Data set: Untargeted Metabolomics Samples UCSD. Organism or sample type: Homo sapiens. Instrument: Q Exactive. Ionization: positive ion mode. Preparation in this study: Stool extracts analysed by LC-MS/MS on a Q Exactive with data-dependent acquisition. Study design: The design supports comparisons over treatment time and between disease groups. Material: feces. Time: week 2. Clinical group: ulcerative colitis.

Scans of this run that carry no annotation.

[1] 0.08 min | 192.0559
151.0293  100, 169.0398  48, 153.0275  18, 167.0244  12, 107.9599  11, 149.0137  11,
179.0354  9, 171.0380  7, 128.0195  6, 123.9645  6, 87.0917  5, 152.0327  5,
87.0442  4

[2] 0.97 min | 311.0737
311.0737  100, 248.9004  17, 120.0810  13, 70.0655  8, 162.7998  7, 294.1345  7,
215.1688  6, 219.8579  6, 212.9117  6, 50.9365  5

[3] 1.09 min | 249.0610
249.0611  100, 226.9230  11, 84.9597  7, 192.9111  6, 174.9001  5, 224.9276  5,
138.0527  3, 86.0965  3, 150.1033  3, 192.8663  3, 204.9910  3, 138.1024  3,
171.9160  3, 100.9972  3

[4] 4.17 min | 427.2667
427.2669  100, 91.8921  3, 90.9768  3, 123.0095  2, 402.0377  2, 85.0286  2,
289.7548  2, 250.7567  2, 92.0025  2, 121.1015  2, 226.1430  2, 82.1142  2,
91.8894  2, 177.8768  1, 95.0618  1, 73.0881  1, 58.9428  1

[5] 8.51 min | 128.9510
87.0041  100, 113.9639  67, 77.9990  40, 86.0065  7, 111.9685  5

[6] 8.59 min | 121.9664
79.0181  100, 70.0129  48, 88.0232  25, 56.9653  24, 121.9664  16, 62.9295  10

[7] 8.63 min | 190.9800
128.0195  100, 105.9632  48, 110.0089  32, 121.9664  29, 123.9647  27, 149.9529  15,
148.9773  12, 166.9881  10, 107.9600  10, 100.0244  9, 146.0967  7, 82.0139  7,
146.0303  6, 146.9808  6, 151.0359  5, 167.9636  5, 166.9817  5, 144.9826  5,
103.9559  5, 59.0497  4
